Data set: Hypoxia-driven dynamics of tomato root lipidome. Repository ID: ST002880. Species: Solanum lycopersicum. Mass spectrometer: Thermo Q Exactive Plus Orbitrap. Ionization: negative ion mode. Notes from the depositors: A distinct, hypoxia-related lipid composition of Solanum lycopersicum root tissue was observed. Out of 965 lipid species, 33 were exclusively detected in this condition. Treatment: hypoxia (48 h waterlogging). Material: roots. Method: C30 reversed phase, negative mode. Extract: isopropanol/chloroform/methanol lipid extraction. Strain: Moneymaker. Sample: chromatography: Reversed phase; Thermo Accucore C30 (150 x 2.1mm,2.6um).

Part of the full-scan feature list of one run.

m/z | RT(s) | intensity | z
600.5211 | 856 | 1.9e5 | 1
127.0387 | 856 | 9.9e4 | -
812.5449 | 856 | 9.6e4 | 1
668.5086 | 856 | 7.1e4 | 1
100.9245 | 858 | 1.6e5 | -
682.4878 | 858 | 1.5e5 | 1
112.9896 | 858 | 5.2e4 | -
688.5140 | 858 | 5.0e4 | -
697.4817 | 860 | 3.6e5 | 1
112.9802 | 860 | 1.6e5 | -
112.9456 | 860 | 1.5e5 | -
580.4948 | 860 | 1.4e5 | 1
122.0234 | 860 | 1.4e5 | -
786.5736 | 860 | 1.3e5 | 1
173.9253 | 860 | 7.8e4 | -
158.9674 | 860 | 7.0e4 | -
156.8938 | 860 | 6.2e4 | -
158.9101 | 860 | 5.2e4 | -
102.9305 | 860 | 5.0e4 | -
117.9350 | 861 | 5.1e5 | -
212.9103 | 861 | 3.8e5 | -
113.9249 | 861 | 3.4e5 | -
146.9224 | 861 | 3.1e5 | -
258.9008 | 861 | 1.8e5 | -
112.9883 | 861 | 1.7e5 | -
728.4776 | 861 | 1.6e5 | 1
118.9229 | 861 | 1.4e5 | -
341.8573 | 861 | 1.4e5 | -
226.9781 | 861 | 1.4e5 | -
342.8551 | 861 | 1.2e5 | -
597.1889 | 861 | 1.1e5 | 1
131.9144 | 861 | 9.7e4 | -
551.1986 | 861 | 8.6e4 | 1
118.9351 | 861 | 8.2e4 | -
200.8582 | 861 | 8.1e4 | -
160.9174 | 861 | 7.4e4 | -
437.2057 | 861 | 7.1e4 | 1
158.9813 | 861 | 7.1e4 | -
889.6419 | 861 | 7.0e4 | 1
160.8916 | 861 | 6.9e4 | -
648.4823 | 861 | 5.9e4 | -
115.9236 | 861 | 5.9e4 | -
113.0244 | 861 | 5.8e4 | -
694.4748 | 861 | 5.4e4 | -
407.1687 | 861 | 5.3e4 | -
145.9256 | 861 | 5.1e4 | -
807.5300 | 863 | 1.4e5 | 1
643.1787 | 863 | 1.3e5 | 1
861.5497 | 863 | 1.1e5 | 1
676.4927 | 863 | 7.5e4 | 1
159.8928 | 863 | 7.4e4 | -
128.9273 | 863 | 5.0e4 | -
796.5981 | 864 | 1.1e5 | -
862.4393 | 870 | 9.0e4 | -
112.9977 | 871 | 8.6e4 | -
854.5923 | 872 | 1.7e5 | 1
640.5161 | 872 | 1.6e5 | 1
863.4377 | 872 | 1.6e5 | -
814.4339 | 874 | 1.6e5 | 1
713.8924 | 874 | 7.6e4 | -
715.1422 | 874 | 6.6e4 | -
782.4963 | 874 | 6.4e4 | 1
781.5730 | 874 | 5.4e4 | 1
845.5466 | 874 | 5.4e4 | 1
178.6283 | 875 | 5.3e4 | -
136.8904 | 875 | 5.0e4 | -
864.4390 | 876 | 9.8e4 | -
713.8765 | 876 | 6.4e4 | -
747.5186 | 877 | 4.7e5 | 1
134.8934 | 877 | 2.1e5 | -
165.0399 | 877 | 6.0e4 | -
216.8533 | 879 | 2.6e5 | -
258.9008 | 879 | 8.7e4 | -
158.9812 | 879 | 5.4e4 | -
778.5611 | 880 | 1.0e5 | 1
965.5061 | 883 | 6.3e4 | 1
773.5342 | 885 | 4.9e5 | 1
702.5082 | 886 | 1.1e5 | 1
800.5452 | 891 | 2.5e5 | 1
248.9603 | 891 | 5.4e4 | -
566.4790 | 894 | 2.6e5 | 1
854.5921 | 894 | 8.9e4 | -
811.5580 | 894 | 5.2e4 | -
987.6259 | 896 | 1.9e5 | 1
849.5498 | 897 | 4.7e5 | 1
145.0495 | 897 | 4.1e5 | -
113.0236 | 897 | 2.1e5 | -
127.0388 | 897 | 1.0e5 | -
731.4872 | 897 | 7.5e4 | -
112.9976 | 897 | 7.3e4 | -
804.5761 | 899 | 9.3e4 | 1
158.9809 | 899 | 6.4e4 | -
113.0230 | 901 | 2.2e5 | -
708.5458 | 901 | 1.7e5 | -
112.9799 | 902 | 1.8e5 | -
443.3531 | 902 | 1.4e5 | 1
837.5736 | 904 | 1.4e5 | 1
812.5455 | 904 | 5.8e4 | -
115.9149 | 904 | 5.1e4 | -
112.9883 | 905 | 2.0e5 | -
